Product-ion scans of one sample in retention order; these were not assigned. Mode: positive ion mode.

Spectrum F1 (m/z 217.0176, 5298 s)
85.011 1
111.114 3
114.124 5
129.072 3
130.035 3
133.130 2
141.920 1
155.097 24
156.155 4
157.056 100
158.059 6
158.998 2
162.145 1
163.080 2
173.169 43
174.196 4
175.139 15
176.066 8
177.017 1
181.114 3
198.195 9
199.170 40
200.209 7

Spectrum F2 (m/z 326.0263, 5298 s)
98.984 12
123.043 1
133.086 2
141.997 1
153.070 2
155.069 1
162.998 2
163.035 4
174.991 2
183.024 1
197.079 2
223.995 25
224.979 52
229.102 1
233.037 4
245.148 2
249.975 12
251.048 2
265.134 1
266.006 11
266.987 100
267.011 19
267.994 7

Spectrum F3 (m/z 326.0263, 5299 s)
109.004 2
133.086 6
137.000 5
139.056 2
174.949 4
177.132 3
183.059 3
191.044 2
197.020 7
207.124 2
221.116 2
239.039 3
245.138 14
249.229 2
251.005 21
253.225 6
265.252 2
266.974 100
268.090 4
269.145 6
281.173 4
283.249 2
285.176 4
291.260 3
308.295 11
309.210 23
310.305 9
318.661 2

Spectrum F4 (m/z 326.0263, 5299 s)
222.993 4
223.978 7
224.979 34
248.974 2
265.005 2
266.006 42
266.990 100
284.999 1

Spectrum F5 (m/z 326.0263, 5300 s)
111.124 2
162.011 3
193.199 4
200.174 2
213.191 3
233.223 2
237.225 5
238.250 2
241.100 3
244.148 4
248.306 2
250.206 2
251.123 2
263.148 4
264.286 2
265.096 13
266.028 100
267.079 30
268.077 6
280.282 4
283.183 3
284.239 5
290.293 4
291.285 3
298.277 4
307.368 26
308.245 30
309.380 7

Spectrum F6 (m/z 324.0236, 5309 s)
166.064 6
168.153 7
176.162 6
180.031 12
181.072 8
207.097 6
210.262 10
220.114 10
223.209 9
225.167 16
235.144 13
235.991 14
239.068 24
264.092 99
264.972 99
266.113 36
267.246 8
277.336 9
278.292 9
279.173 7
281.142 6
282.133 20
288.273 9
289.240 12
296.239 8
305.208 70
306.266 100
307.190 41

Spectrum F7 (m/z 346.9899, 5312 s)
122.006 6
123.157 8
151.190 5
177.088 8
187.017 23
191.179 10
203.148 9
209.098 6
212.859 5
233.121 6
241.155 4
257.143 5
259.211 17
261.222 12
262.166 8
265.058 18
271.233 4
287.269 25
289.220 26
291.301 11
301.330 5
304.285 11
305.112 21
306.225 11
311.325 8
315.261 7
329.273 100
330.197 21

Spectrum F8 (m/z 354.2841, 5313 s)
102.998 100
137.057 1
163.195 1
175.024 42
196.133 1
253.097 2
267.139 2
269.012 1
270.079 3
272.079 2
277.160 1
286.997 1
294.242 7
295.088 4
296.273 4
297.196 3
310.248 1
319.347 1
336.246 24
337.256 35

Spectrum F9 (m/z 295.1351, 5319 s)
123.073 8
152.042 3
155.066 5
157.064 4
165.023 4
179.048 8
181.110 4
183.207 3
207.138 11
209.069 4
211.133 4
217.166 3
221.141 9
223.127 4
235.079 32
236.101 5
237.145 23
238.223 4
239.139 4
241.282 4
249.176 9
251.162 3
253.178 8
259.244 10
267.197 5
276.327 6
277.194 100
278.211 10

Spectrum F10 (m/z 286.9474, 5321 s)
91.915 1
93.038 1
100.079 1
100.911 1
104.992 100
177.067 15
205.045 5
211.863 1
224.967 2
227.044 1

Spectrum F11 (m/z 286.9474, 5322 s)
104.916 100
124.896 5
129.083 4
139.074 4
155.036 5
158.961 5
163.079 4
173.055 4
175.118 4
177.182 11
189.058 4
197.034 4
205.019 38
213.088 3
226.055 6
227.164 20
229.074 17
233.067 3
241.143 5
242.269 4
243.080 6
244.082 8
245.148 4
253.136 4
259.104 5
268.170 16
269.207 38
270.056 8

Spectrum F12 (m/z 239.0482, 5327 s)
116.968 72
117.971 31
120.973 1
124.112 1
125.095 1
134.979 5
135.982 1
138.000 33
138.128 1
138.984 3
139.111 2
139.968 1
152.891 2
156.011 3
162.001 15
163.968 2
179.027 28
179.078 2
180.011 2
180.995 19
181.084 2
182.154 10
195.036 46
196.040 100
196.169 3
197.041 48
221.202 3
222.185 4

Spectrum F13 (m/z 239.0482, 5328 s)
89.055 2
95.042 2
108.989 1
123.040 3
124.051 4
125.090 2
132.945 9
135.018 1
137.041 4
138.078 5
138.967 2
151.089 2
164.144 3
165.121 4
169.162 2
176.976 6
178.028 5
178.955 100
181.096 6
182.083 16
193.138 9
195.007 29
195.998 76
197.000 71
203.113 4
220.183 4
221.134 67
222.258 9

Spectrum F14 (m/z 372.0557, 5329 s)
259.263 1
268.168 1
283.290 4
286.977 6
287.963 1
290.039 5
291.027 5
298.220 2
312.044 3
313.078 3
314.037 100
315.055 11
329.208 1
330.184 1
353.360 2
354.327 6
355.239 7

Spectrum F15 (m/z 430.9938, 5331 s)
98.984 100
104.992 87
109.074 3
156.947 3
167.907 4
180.923 3
208.953 48
210.950 23
254.149 3
311.295 68
312.297 10
316.931 4
320.919 10
333.689 4
343.016 8
361.027 8
382.035 3

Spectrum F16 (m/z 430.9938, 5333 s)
104.968 27
208.890 13
237.077 18
245.165 7
269.061 8
289.064 7
311.285 100
312.296 30
319.011 55
320.895 91
329.348 7
342.091 8
343.047 27
346.120 14
348.974 56
357.245 12
370.234 6
371.226 34
373.154 33
375.231 8
386.337 8
387.183 9
389.113 8
395.296 13
402.494 7
412.334 19
413.346 78
414.345 13

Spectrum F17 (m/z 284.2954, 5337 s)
110.108 2
137.177 2
138.119 2
164.147 4
183.124 3
185.228 3
186.136 2
196.168 2
197.198 2
199.061 4
200.217 2
203.133 7
210.214 6
211.229 3
213.168 2
214.224 3
223.160 2
224.180 6
225.199 4
227.135 8
228.289 3
240.275 2
241.236 4
242.216 4
243.272 3
249.300 38
266.189 36
267.276 100

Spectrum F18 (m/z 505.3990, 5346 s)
253.259 6
293.981 5
311.287 7
341.101 8
389.404 6
399.064 5
401.334 6
403.394 9
417.395 9
420.171 10
421.080 18
423.229 24
424.143 6
433.218 6
443.443 5
444.404 10
445.405 41
446.725 10
447.361 29
459.482 5
461.369 16
462.454 5
463.469 9
469.463 9
486.750 6
487.503 100
488.422 38
496.876 32

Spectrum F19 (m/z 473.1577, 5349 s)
103.075 7
104.992 12
195.036 87
227.045 4
237.083 49
255.120 5
274.802 5
296.941 8
313.380 4
323.895 4
361.158 31
366.082 4
373.403 5
410.217 5
417.219 100

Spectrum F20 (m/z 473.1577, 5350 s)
194.941 6
236.999 100
266.946 3
283.218 2
287.111 3
311.135 2
315.116 2
343.187 4
351.292 2
384.230 2
385.270 5
388.118 7
388.946 6
391.071 10
399.259 6
412.340 5
413.205 16
414.234 7
415.203 13
417.224 73
417.839 3
428.922 3
431.217 3
437.452 4
454.454 10
455.392 21
456.307 10
464.655 4

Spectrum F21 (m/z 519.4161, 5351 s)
255.199 7
281.120 7
339.162 7
369.056 6
375.380 6
381.316 6
387.324 6
403.293 5
431.326 9
433.944 26
435.102 21
437.282 17
438.189 6
445.456 17
447.407 6
455.814 6
457.433 10
459.286 54
460.162 10
461.323 23
462.454 10
475.434 10
476.445 11
477.324 11
483.439 8
501.468 100
502.525 29
510.715 9

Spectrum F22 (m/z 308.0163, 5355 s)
138.923 8
163.010 12
178.086 15
191.159 10
208.861 10
219.203 8
220.128 13
222.974 8
224.047 10
226.084 12
235.278 11
245.222 9
247.203 11
248.173 39
249.262 25
250.173 22
251.298 11
252.135 13
262.243 14
264.192 17
265.162 17
266.203 12
266.970 72
272.195 11
273.280 11
289.235 50
290.260 100
291.289 51

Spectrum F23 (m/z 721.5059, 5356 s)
113.133 7
129.945 5
143.937 9
177.141 6
184.073 100
185.077 11
214.793 6
219.026 7
290.972 9
316.899 8
385.030 6
395.269 7
400.998 17
404.060 7
424.213 6
468.675 8
515.527 8
579.979 9

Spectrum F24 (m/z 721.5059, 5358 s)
184.107 48
469.418 13
485.489 14
533.422 11
551.433 11
576.414 17
597.615 18
601.593 12
615.917 18
633.533 19
636.219 36
639.415 38
644.654 12
647.626 16
648.513 11
660.758 23
661.461 100
662.488 26
663.440 39
675.597 11
676.637 15
677.421 19
679.528 12
685.733 37
691.705 13
703.133 53
703.816 94
704.652 46

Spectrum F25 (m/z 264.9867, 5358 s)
95.085 2
97.101 1
109.101 1
111.117 1
123.117 1
135.117 1
149.133 1
221.993 7
222.977 100
223.978 27
224.979 4
241.987 1
247.242 5
247.972 2
251.984 1
264.987 76

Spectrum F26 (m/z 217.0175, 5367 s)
83.077 2
105.094 1
111.058 7
115.066 2
121.032 2
135.064 3
147.094 3
155.131 35
157.083 100
158.087 7
159.080 7
161.142 3
161.963 2
173.093 44
174.073 2
175.055 5
176.058 5
181.107 3
189.152 11
198.171 3
199.097 32
200.187 4

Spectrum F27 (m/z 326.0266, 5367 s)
98.984 11
133.086 2
137.058 2
153.071 3
162.998 1
163.034 4
174.992 3
183.024 1
197.079 3
205.822 1
209.080 1
223.995 26
224.979 55
229.102 1
233.036 4
245.150 2
249.974 10
251.049 1
253.142 2
266.006 11
266.987 100
267.011 21
267.993 8

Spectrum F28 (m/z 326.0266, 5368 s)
89.059 2
122.991 2
133.089 4
136.994 6
155.086 2
175.026 5
177.086 3
195.060 2
197.055 10
211.077 2
213.046 3
221.157 3
239.186 3
245.062 10
251.033 22
253.100 9
265.219 2
266.205 6
267.004 100
268.117 4
269.089 8
281.259 4
283.248 3
285.185 4
291.316 5
308.247 7
309.193 25
310.218 5

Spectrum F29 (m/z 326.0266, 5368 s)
222.994 3
223.978 8
224.979 35
248.974 1
265.005 2
266.006 41
266.990 100
285.001 1

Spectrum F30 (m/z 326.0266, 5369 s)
151.157 3
181.083 2
191.246 4
193.137 3
209.114 3
210.213 4
211.208 2
212.212 2
228.171 3
233.245 3
241.053 6
249.202 2
251.256 4
253.214 5
263.188 6
264.244 3
265.181 9
266.031 100
267.026 31
268.158 3
283.165 4
284.275 3
290.241 5
291.272 2
298.254 4
307.345 21
308.262 33
309.319 11

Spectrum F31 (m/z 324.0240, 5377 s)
179.027 1
222.977 18
239.000 6
264.003 43
264.987 100
265.086 1

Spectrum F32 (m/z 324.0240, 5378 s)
122.921 10
125.091 7
164.046 7
165.177 6
179.018 12
180.034 19
181.024 9
193.049 8
209.067 10
212.104 10
235.123 12
239.033 23
242.147 9
261.209 6
263.119 22
264.021 100
265.048 69
266.074 22
267.158 14
268.211 8
279.059 9
281.237 10
282.099 13
288.218 14
289.324 7
305.226 81
306.206 92
307.216 36

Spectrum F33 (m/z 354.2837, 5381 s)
102.984 100
109.105 1
175.004 56
180.154 1
182.059 1
183.060 2
211.022 1
267.050 2
269.013 3
271.975 2
273.076 1
276.199 2
286.989 2
293.213 3
294.183 7
295.015 3
296.199 3
297.137 1
308.162 1
312.260 2
318.295 3
319.282 1
336.237 23
337.268 35

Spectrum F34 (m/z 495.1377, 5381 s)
259.065 100
383.140 11
413.341 1
439.203 41

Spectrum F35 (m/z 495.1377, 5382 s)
249.111 2
251.217 1
259.006 100
267.168 2
307.199 1
309.151 1
323.226 2
338.894 1
349.379 2
365.271 1
381.248 1
383.209 4
389.254 2
393.229 1
407.344 2
410.138 4
413.304 11
421.386 2
435.267 10
436.316 3
437.217 7
438.371 2
439.226 70
453.339 3
459.449 2
476.421 6
477.386 19
478.453 4

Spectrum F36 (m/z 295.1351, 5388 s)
111.066 3
123.094 9
137.054 6
139.076 3
149.152 4
151.158 3
159.129 3
177.134 5
179.068 9
181.155 4
193.156 6
197.235 4
207.162 12
217.214 5
219.178 5
221.213 10
223.193 3
235.152 22
237.143 32
238.109 3
239.194 7
249.194 7
251.067 6
253.207 13
259.234 17
276.222 8
277.241 100
278.266 19

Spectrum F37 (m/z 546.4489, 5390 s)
311.243 4
321.288 3
335.250 4
383.292 5
388.932 3
403.371 4
428.335 4
431.335 5
446.740 5
447.481 20
458.705 7
460.482 3
461.256 13
462.180 5
464.404 10
465.268 9
485.451 3
486.320 17
487.332 11
488.365 13
489.320 11
502.434 4
503.539 7
511.457 5
527.791 18
528.591 29
529.469 100
538.042 6

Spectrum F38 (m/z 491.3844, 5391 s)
233.062 5
293.213 5
327.022 8
351.046 6
361.357 5
375.291 6
377.252 4
389.281 6
403.286 15
406.078 14
407.140 15
409.072 49
410.183 7
417.335 4
418.758 4
431.202 42
432.159 9
433.124 29
434.292 6
445.381 7
447.331 9
449.402 5
450.212 8
455.418 10
461.389 5
473.423 100
474.382 24
483.057 14

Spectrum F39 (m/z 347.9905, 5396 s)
123.166 8
161.914 5
165.033 5
177.161 6
187.051 9
189.126 7
217.172 6
233.056 6
259.262 9
263.053 14
266.173 5
272.257 6
285.085 7
286.159 6
287.156 8
288.051 43
289.094 6
290.111 6
291.278 13
299.828 7
303.258 9
304.314 18
306.079 16
312.292 7
313.343 11
329.200 18
330.264 100
331.153 43

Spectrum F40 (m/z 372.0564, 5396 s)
104.992 4
120.982 2
138.993 3
162.009 2
187.875 1
228.901 100
283.263 2
297.987 1
298.979 2
314.003 4
315.011 32

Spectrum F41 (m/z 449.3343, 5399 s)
94.950 44
97.925 48
143.860 50
149.024 100
150.025 83
165.864 47
168.827 46
179.027 47
259.322 41
375.371 45
389.228 65
431.396 54

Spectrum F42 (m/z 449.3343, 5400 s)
85.061 6
99.009 8
141.070 27
142.164 17
143.177 5
250.792 6
285.020 6
289.172 15
290.219 16
291.084 29
307.171 6
308.229 7
309.202 7
347.318 6
361.393 9
364.971 6
367.222 22
375.363 6
389.238 34
390.135 8
391.265 19
392.460 6
403.348 7
405.139 9
407.343 6
413.408 9
431.400 100
432.509 20

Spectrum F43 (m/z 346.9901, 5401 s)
104.992 100
153.891 20
163.148 30
165.888 23
177.013 27
184.986 27
186.996 23
187.079 21
255.236 22
269.737 21
282.770 23
286.983 34
329.239 21

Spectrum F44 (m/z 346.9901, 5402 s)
107.039 6
123.054 5
151.132 11
187.035 22
190.977 5
193.131 5
203.120 6
207.128 5
231.130 7
240.999 4
249.212 5
257.211 5
259.186 11
262.048 15
263.273 4
275.212 5
277.204 4
285.067 10
286.235 5
287.106 34
289.009 24
301.219 8
303.122 13
304.188 8
305.076 18
311.176 9
329.198 100
330.173 20

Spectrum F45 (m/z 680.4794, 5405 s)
423.504 6
431.372 6
464.388 6
496.700 11
513.029 6
517.212 7
529.371 6
550.496 6
592.270 6
595.337 38
596.278 10
598.219 11
599.139 17
603.562 17
606.561 7
607.452 6
608.573 8
619.671 8
620.546 34
621.443 22
622.643 23
623.513 8
624.453 27
635.394 9
636.688 6
644.717 9
662.593 100
663.519 56

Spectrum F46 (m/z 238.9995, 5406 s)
98.096 1
116.968 100
117.971 48
134.979 4
135.982 3
138.000 16
138.985 2
152.891 2
152.989 2
153.994 1
156.011 1
162.000 6
179.027 6
179.079 1
180.995 7
182.154 5
195.036 38
196.039 83
196.169 2
197.041 11
221.164 1
222.185 2
239.000 7

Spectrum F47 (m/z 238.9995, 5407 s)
89.094 1
111.053 1
123.034 1
124.119 4
133.099 3
138.084 3
164.199 2
165.147 2
175.100 1
177.182 2
178.063 3
179.038 51
180.026 3
181.106 3
193.148 4
195.012 47
196.028 100
197.037 31
203.230 2
221.172 29
222.202 6

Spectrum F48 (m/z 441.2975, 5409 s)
185.134 2
197.065 2
205.033 2
212.993 2
239.146 2
251.121 3
253.125 4
259.062 2
269.173 2
301.152 2
309.190 7
311.245 2
313.219 2
315.241 7
323.166 2
353.282 5
356.214 3
357.131 6
359.207 9
367.263 4
381.143 18
382.209 2
383.228 7
385.225 3
405.302 2
423.269 31
424.293 5
441.299 100

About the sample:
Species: Homo sapiens
Mass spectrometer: LTQ Orbitrap Velos
Material: Calu-3 2B4 cells
Method: lipidomics, positive mode
Time: 7 hours
Treatment: mock infection
Study: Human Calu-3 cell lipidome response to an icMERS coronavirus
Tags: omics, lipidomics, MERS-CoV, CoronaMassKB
